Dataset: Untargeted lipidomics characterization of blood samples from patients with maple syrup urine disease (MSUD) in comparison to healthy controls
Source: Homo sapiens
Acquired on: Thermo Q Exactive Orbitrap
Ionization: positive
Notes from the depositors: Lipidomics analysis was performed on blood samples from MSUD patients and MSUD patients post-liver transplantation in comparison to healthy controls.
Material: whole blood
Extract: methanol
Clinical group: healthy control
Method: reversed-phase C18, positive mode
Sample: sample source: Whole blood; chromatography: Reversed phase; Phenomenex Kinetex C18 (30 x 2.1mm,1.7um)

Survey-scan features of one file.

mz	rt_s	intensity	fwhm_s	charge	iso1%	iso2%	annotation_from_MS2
794.5680	174	6.5e6	5	1	47	-	C45H81NO8P+
738.5425	174	4.0e6	5	-	-	-
429.3723	174	2.2e6	4	1	34	-	C29H49O2+
771.6374	174	2.2e6	4	-	-	-	SM 39:2;O2, C44H87N2O6P [M+H]+
764.5579	174	1.4e6	7	1	48	-	PC O-36:6, C44H78NO7P [M+H]+
740.5545	174	6.5e5	4	-	-	-
627.5332	174	5.2e5	5	-	-	-
746.6047	176	2.7e7	5	1	45	-
776.5581	176	1.6e7	5	1	50	-
800.6147	176	3.2e6	6	1	55	-	C45H87NO8P+
820.6200	176	2.6e6	5	1	48	-	PC O-40:6, C48H86NO7P [M+H]+
732.5541	176	2.1e6	5	-	-	-	C40H79NO8P+
824.6124	176	9.1e5	5	1	57	-	C47H87NO8P+
759.6367	177	5.3e7	5	1	50	12	SM 38:1;O2, C43H87N2O6P [M+H]+
796.6199	177	1.5e7	5	1	48	14
702.5424	177	1.3e7	5	1	41	-
772.6200	177	7.8e6	10	1	51	-	PC O-36:2, C44H86NO7P [M+H]+
838.6302	177	5.3e6	6	1	52	-
822.6347	177	3.1e6	7	1	53	-	PC O-40:5, C48H88NO7P [M+H]+
1337.8661	177	2.7e6	6	-	-	-
1354.8928	177	1.6e6	5	-	-	-
765.6089	177	1.2e6	8	-	-	-
758.6045	177	6.3e5	5	-	-	-
734.6048	177	6.2e5	5	1	46	-	PC O-33:0, C41H84NO7P [M+H]+
705.5587	177	5.4e5	4	-	-	-
807.6338	177	4.1e5	5	-	-	-
788.6152	178	1.7e8	5	1	49	14	C44H87NO8P+
811.6677	178	1.1e8	5	1	52	-	SM 42:3;O2, C47H91N2O6P [M+H]+
752.5583	178	9.2e7	6	1	47	19
785.6525	178	7.5e7	5	1	48	-
778.5735	178	2.7e7	6	1	49	-
728.5582	178	8.4e6	5	1	46	-
846.6686	178	2.0e6	5	-	-	-
610.1838	178	1.7e6	5	1	46	27
677.5499	178	6.0e5	4	-	-	-
826.5696	178	5.2e5	7	-	-	-	C47H82NNaO7P+
608.5241	178	4.4e5	5	1	45	-
197.1512	178	3.1e5	5	-	-	-
746.5690	179	2.5e7	5	1	45	12
796.5841	179	4.8e6	5	1	51	-
815.6339	179	4.2e6	5	1	32	-
634.5400	179	3.1e6	4	1	45	-
766.5740	179	2.6e6	5	1	51	-
532.4391	179	2.1e6	4	1	33	-
837.6834	179	1.9e6	4	1	52	-
716.5581	179	1.2e6	7	-	-	-
515.4127	179	9.0e5	4	1	34	-
848.6499	179	7.8e5	7	-	-	-	PC O-42:6, C50H90NO7P [M+H]+
804.5888	179	7.6e5	6	1	55	-
833.6491	179	5.4e5	4	-	-	-
383.3305	179	5.0e5	8	1	26	-
1134.7869	179	4.9e5	5	-	-	-
777.6172	179	4.8e5	6	-	-	-
800.5554	179	2.9e5	5	-	-	-
864.6468	179	2.8e5	6	-	-	-
799.6682	181	4.4e7	5	1	52	-
773.6529	181	2.7e7	5	-	-	-
748.6209	181	1.7e7	4	1	46	12	C42H87NO7P+
831.6940	181	2.5e6	5	-	-	-
825.6842	181	2.1e6	4	-	-	-
772.5845	181	2.0e6	4	1	43	-
714.6033	181	1.1e6	5	1	56	-
840.6402	181	8.8e5	9	1	50	-
803.6647	181	7.7e5	5	1	52	-
367.3357	181	5.8e5	7	-	-	-
550.6278	181	5.6e5	6	1	36	-
821.6504	181	5.4e5	4	-	-	-
550.2172	181	3.8e5	5	1	46	-
712.5863	181	3.2e5	10	-	-	-
756.6333	181	2.8e5	5	-	-	-
780.5896	182	4.4e7	4	1	49	19
774.6330	182	7.3e6	6	-	-	-	PC O-36:1, C44H88NO7P [M+H]+
1339.8820	182	6.5e6	5	1	79	34
1356.9083	182	3.8e6	5	1	80	-
824.6507	182	2.9e6	9	1	50	-
972.7341	182	2.0e6	4	-	-	-
829.6783	182	1.1e6	5	1	58	-
264.2684	182	5.5e5	5	-	-	-
802.5717	182	4.8e5	5	-	-	-
813.6833	183	3.3e8	6	1	53	-	C47H94N2O6P+
787.6680	183	2.1e8	5	1	51	14
730.5738	183	1.5e7	5	1	47	15
610.5401	183	3.1e6	5	1	43	11
816.6467	183	2.8e6	4	1	47	-
850.6676	183	2.6e6	5	1	56	-
809.6505	183	1.6e6	6	-	-	-
558.4880	183	1.2e6	5	1	48	-
845.7211	183	9.3e5	4	1	43	-
185.0572	183	6.4e5	24	-	-	-
203.4184	183	5.2e5	5	-	-	-
874.6656	183	4.8e5	8	1	44	-
684.2013	183	4.8e5	5	1	63	-
825.6208	183	4.5e5	5	-	-	-
337.2736	183	2.8e5	10	-	-	-
565.5663	184	1.3e7	4	1	40	-
839.6989	184	1.0e7	5	1	53	-
636.5556	184	5.3e6	5	1	43	-	DG 36:3, C39H70O5 [M+NH4]+
835.6654	184	3.4e6	5	1	47	-
876.6829	184	2.7e6	6	1	58	-
806.6045	184	1.9e6	5	1	52	-
